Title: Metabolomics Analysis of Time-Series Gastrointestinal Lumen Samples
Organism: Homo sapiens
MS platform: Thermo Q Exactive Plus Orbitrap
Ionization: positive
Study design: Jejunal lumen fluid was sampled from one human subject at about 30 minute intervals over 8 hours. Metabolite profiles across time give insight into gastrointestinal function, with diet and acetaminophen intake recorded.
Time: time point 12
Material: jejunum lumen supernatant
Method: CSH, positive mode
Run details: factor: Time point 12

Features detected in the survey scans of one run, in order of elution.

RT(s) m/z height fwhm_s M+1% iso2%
278 790.5384 5.4e5 4 92 -
278 195.1356 5.2e5 4 - -
278 818.5131 4.8e5 3 48 29
278 195.1414 3.2e5 4 15 -
278 860.4983 3.0e5 4 72 61
278 184.0742 2.8e5 3 - -
278 195.3866 2.6e5 4 - -
278 1558.0872 2.3e5 2 65 76
278 938.5151 2.0e5 5 - -
278 734.5814 1.7e5 3 - -
278 195.3921 1.6e5 4 - -
278 887.5146 1.3e5 3 - -
279 803.0410 5.0e5 3 42 -
279 896.5427 3.2e5 4 49 -
279 838.6109 2.2e5 4 - -
279 815.5467 2.1e5 3 107 -
279 1582.0849 1.9e5 2 81 73
279 824.5946 1.7e5 2 34 -
279 1536.1013 1.3e5 4 - -
279 214.0748 5.3e5 36 - -
279 1006.5029 1.3e5 2 - -
280 214.1494 6.0e5 4 - -
280 135.1021 7.2e5 7 - -
281 139.1235 6.2e5 27 - -
281 198.1971 1.3e5 12 - -
282 718.5414 8.7e5 6 42 14
282 214.0307 5.3e5 3 - -
282 755.5587 1.9e5 4 - -
282 339.2910 1.4e5 4 - -
282 158.9647 1.4e5 4 - -
282 356.9110 1.4e5 4 - -
282 144.1752 1.4e5 8 - -
282 368.3904 1.4e5 3 - -
282 385.3481 8.3e5 3 31 -
283 214.1475 6.4e5 5 - -
283 170.0970 3.6e5 163 - -
283 717.5936 7.0e5 5 40 -
283 131.1629 5.4e5 3 - -
283 214.9576 1.7e5 7 - -
283 739.5754 1.5e5 5 - -
284 791.5456 4.8e5 4 67 -
284 978.7638 1.7e5 4 72 -
284 826.6101 1.4e5 4 - -
284 195.6396 4.9e5 4 - -
284 790.5387 4.6e5 4 - -
284 820.5286 3.8e5 5 44 30
284 805.0560 3.3e5 4 - -
284 862.5132 2.9e5 5 71 51
284 195.6454 2.7e5 4 - -
284 195.8904 2.2e5 4 - -
284 940.5303 2.2e5 3 61 -
284 1586.1181 1.5e5 2 - -
284 195.8959 1.3e5 4 - -
284 793.5625 1.2e5 2 52 -
284 963.6055 1.2e5 3 - -
285 840.6261 1.5e5 3 36 -
285 158.0353 1.2e5 13 - -
286 810.6141 3.0e5 4 47 -
286 512.5057 5.9e5 13 - -
286 214.1452 5.0e5 2 - -
286 449.3395 1.8e5 3 - -
286 430.9158 1.6e5 3 - -
287 788.6306 5.4e5 4 47 -
287 214.0680 1.5e5 3 - -
287 159.0273 1.4e5 19 - -
288 142.0044 4.0e5 23 - -
288 513.5096 1.9e5 8 - -
288 832.5893 1.6e5 6 65 -
288 225.1969 1.5e5 4 - -
288 214.1130 1.9e5 10 - -
288 834.5900 1.9e5 4 32 -
288 189.3919 1.3e5 5 - -
289 779.0406 6.3e5 3 10 -
289 836.4980 3.8e5 4 45 38
289 794.5125 3.6e5 4 50 -
289 914.5154 2.5e5 4 46 -
289 814.6103 2.4e5 4 51 -
289 768.0500 1.9e5 3 - -
289 800.5951 1.5e5 4 38 -
289 210.0592 1.3e5 6 - -
289 703.5778 1.0e6 5 51 13
289 214.1470 6.3e5 7 - -
289 189.1357 4.9e5 5 - -
289 214.0366 3.9e5 4 - -
289 834.5279 3.8e5 5 46 -
289 772.5392 3.3e5 3 91 -
289 189.1412 3.0e5 4 - -
289 725.5600 2.7e5 4 55 -
289 189.3866 2.2e5 4 - -
289 1534.0887 2.0e5 2 145 -
289 214.0643 1.8e5 4 - -
290 135.1021 6.2e5 17 - -
290 200.1928 1.6e5 5 - -
291 198.1782 3.1e5 7 - -
291 803.5476 3.6e5 3 88 -
291 371.3172 2.1e5 14 - -
292 214.1095 2.6e5 12 - -
292 829.0562 1.0e6 3 33 -
292 886.5139 3.8e5 5 55 51
292 1634.1194 3.7e5 3 104 50
292 913.5326 1.9e5 2 - -
292 1563.1231 1.4e5 2 - -
293 805.5597 1.0e6 4 - -
293 376.3969 6.5e5 2 - -
293 844.5302 5.5e5 3 50 -
293 817.5610 5.2e5 3 96 -
293 816.5534 3.8e5 5 77 -
293 864.6271 2.9e5 3 - -
293 1231.3370 2.4e5 2 159 -
293 577.5214 2.0e5 5 - -
293 192.1391 1.7e5 8 - -
293 850.6091 3.7e5 3 38 -
293 964.5325 3.2e5 3 - -
294 201.8902 9.8e5 4 - -
294 1612.1382 8.5e5 3 112 67
294 201.8962 6.0e5 4 - -
294 304.1789 3.9e5 2 - -
294 796.5106 2.7e5 3 - -
294 150.0273 2.6e5 6 - -
294 807.1618 2.5e5 3 - -
294 1588.1361 2.4e5 3 124 37
294 297.2915 1.9e5 8 - -
294 1512.1041 3.4e5 2 103 -
294 699.5627 2.4e5 4 - -
295 729.5262 8.7e5 5 - -
295 202.1477 1.3e5 5 - -
295 718.5409 9.6e5 4 33 -
295 176.6319 4.3e5 4 - -
295 176.6368 2.8e5 4 - -
295 176.8872 1.3e5 3 - -
295 422.7633 2.3e5 3 - -
295 176.8830 2.0e5 3 - -
296 698.5592 7.5e5 4 - -
296 906.6011 6.3e5 5 - -
296 836.5488 5.1e5 4 50 -
296 338.3432 4.6e5 6 34 -
296 125.1078 4.3e5 7 - -
296 140.0687 4.1e5 3 - -
296 298.2753 2.0e5 6 - -
296 480.3974 2.0e5 7 - -
296 731.5425 1.9e5 5 - -
296 449.3394 1.8e5 5 - -
296 931.5343 1.8e5 4 - -
296 366.3746 1.8e5 3 - -
296 429.3746 1.6e5 4 - -
296 236.1685 4.0e5 7 - -
296 320.2574 2.2e5 5 - -
296 180.1025 1.8e5 7 - -
296 341.3178 1.8e5 4 - -
297 395.3689 9.6e5 3 26 -
297 393.2921 4.2e5 9 - -
297 294.2440 1.6e5 4 - -
297 216.9237 1.4e5 3 - -
297 885.5518 4.5e5 4 50 -
297 854.5711 4.1e5 4 56 -
297 282.2803 3.7e5 8 - -
298 213.2288 1.9e5 4 - -
298 430.9153 1.6e5 2 - -
298 297.2630 1.5e5 6 - -
298 766.5753 3.4e5 2 59 -
298 732.2084 2.6e5 4 - -
298 696.5584 2.5e5 3 34 -
298 802.5982 1.7e5 3 - -
298 359.3285 1.5e5 2 - -
299 183.1410 9.9e5 5 - -
299 1464.1058 8.4e5 3 101 44
299 183.3866 7.0e5 5 - -
299 863.5671 6.5e5 3 61 -
299 890.5136 4.3e5 2 - -
299 183.3917 4.2e5 5 - -
299 812.4986 3.6e5 3 57 -
299 732.9243 3.6e5 4 - -
299 343.3334 2.2e5 13 - -
299 218.0853 1.7e5 5 - -
299 755.0393 9.5e5 3 - -
299 743.5465 4.2e5 3 114 -
299 790.6096 2.9e5 2 - -
299 196.1809 1.9e5 4 - -
299 450.3596 1.7e5 4 - -
299 188.6315 1.3e5 2 - -
300 770.5135 3.7e5 4 - -
300 1120.8159 2.3e5 2 - -
300 781.0505 3.4e5 1 - -
300 200.0746 3.0e5 9 - -
300 1487.0898 2.5e5 2 - -
300 304.1829 2.2e5 3 - -
300 891.5216 1.8e5 2 - -
300 1536.1028 8.0e5 4 92 47
300 1170.3291 6.8e5 4 149 -
300 171.1498 4.4e5 92 - -
300 862.5118 3.6e5 4 - -
300 874.5479 3.6e5 5 - -
300 195.1233 3.4e5 2 - -
300 1204.8244 2.4e5 2 - -
301 826.6108 2.9e5 5 - -
301 200.1928 1.5e5 5 - -
301 214.1000 1.0e6 9 - -
301 768.5570 9.9e5 3 82 -
301 142.9968 3.7e5 7 - -
301 535.4373 3.1e5 3 - -
